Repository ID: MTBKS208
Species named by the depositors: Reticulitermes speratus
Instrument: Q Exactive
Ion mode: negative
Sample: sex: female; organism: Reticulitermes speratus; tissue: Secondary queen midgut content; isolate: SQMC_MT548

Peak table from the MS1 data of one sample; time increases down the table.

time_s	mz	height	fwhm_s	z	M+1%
859	226.961	1.4e4	133	-	-
859	476.847	1.3e4	21	-	-
861	466.816	2.3e4	27	-	-
861	521.774	2.0e4	40	-	-
861	408.860	1.4e4	33	-	-
861	385.834	1.3e4	35	-	-
861	394.840	1.3e4	11	-	-
863	660.709	2.3e4	17	-	-
863	230.986	1.4e4	48	-	-
864	480.989	1.7e4	92	-	-
864	290.010	1.6e4	46	-	-
866	384.884	1.9e4	128	-	-
866	412.852	1.6e4	23	-	-
866	396.909	1.5e4	18	-	-
866	546.839	1.3e4	13	-	-
868	389.198	3.1e4	9	-	-
868	327.887	1.3e4	41	-	-
868	301.934	1.3e4	7	-	-
869	500.784	2.0e4	20	-	-
869	261.851	1.8e4	47	-	-
869	488.879	1.6e4	35	-	-
869	327.955	1.6e4	122	-	-
869	299.960	1.6e4	56	-	-
869	237.930	1.5e4	40	-	-
869	241.946	1.5e4	105	-	-
869	220.986	1.5e4	49	-	-
869	330.908	1.4e4	51	-	-
869	252.916	1.3e4	38	-	-
871	375.877	2.0e4	127	-	-
871	539.823	1.4e4	13	-	-
871	297.827	1.3e4	35	-	-
871	400.908	1.3e4	16	-	-
874	634.334	1.9e4	16	-	-
874	585.819	1.7e4	20	-	-
874	391.817	1.3e4	11	-	-
874	370.931	1.3e4	21	-	-
874	362.886	1.3e4	13	-	-
876	412.865	2.2e4	11	-	-
876	489.828	1.9e4	118	-	-
877	384.861	2.0e4	28	-	-
877	703.261	1.8e4	51	-	-
877	523.849	1.6e4	20	-	-
877	292.958	1.5e4	44	-	-
879	534.804	2.6e4	44	-	-
879	394.840	1.8e4	12	-	-
879	468.817	1.7e4	9	-	-
879	518.831	1.6e4	56	-	-
879	366.886	1.6e4	6	-	-
879	492.855	1.3e4	8	-	-
879	274.890	1.3e4	11	-	-
879	300.902	1.3e4	20	-	-
881	459.837	2.4e4	33	-	-
881	485.839	1.9e4	77	-	-
881	533.806	1.6e4	23	-	-
881	408.860	1.3e4	12	-	-
882	488.808	2.0e4	55	-	-
882	341.880	1.3e4	12	-	-
882	318.892	1.3e4	58	-	-
884	369.921	1.6e4	20	-	-
884	302.943	1.6e4	93	-	-
884	241.946	1.4e4	35	-	-
885	271.228	2.3e4	11	-	-
885	354.061	1.9e4	87	-	-
885	289.937	1.9e4	9	-	-
885	601.795	1.6e4	12	-	-
885	310.880	1.6e4	68	-	-
885	244.985	1.6e4	43	-	-
888	330.899	2.1e4	28	-	-
888	344.978	1.7e4	14	-	-
888	308.927	1.5e4	89	-	-
888	304.958	1.4e4	32	-	-
889	305.860	1.7e4	143	-	-
891	334.951	2.2e4	73	-	-
891	469.865	2.2e4	54	-	-
891	348.940	2.2e4	51	-	-
891	498.783	1.6e4	35	-	-
891	438.918	1.4e4	12	-	-
893	425.863	1.9e4	32	-	-
893	490.808	1.4e4	25	-	-
894	358.819	1.4e4	11	-	-
896	318.907	1.8e4	123	-	-
896	450.844	1.3e4	19	-	-
896	306.945	1.3e4	45	-	-
896	233.993	1.3e4	20	-	-
898	562.254	2.7e4	11	-	-
898	317.880	2.1e4	39	-	-
898	539.823	1.7e4	15	-	-
898	277.144	1.4e4	103	-	-
899	385.834	1.4e4	61	-	-
899	370.931	1.4e4	19	-	-
899	294.915	1.4e4	43	-	-
901	343.045	1.7e4	105	-	-
901	412.852	1.6e4	43	-	-
902	594.262	2.2e4	8	-	-
902	427.857	1.9e4	54	-	-
902	338.916	1.7e4	56	-	-
902	608.251	1.6e4	6	-	-
904	489.279	2.3e4	15	-	-
904	394.839	1.6e4	25	-	-
904	268.972	1.5e4	12	-	-
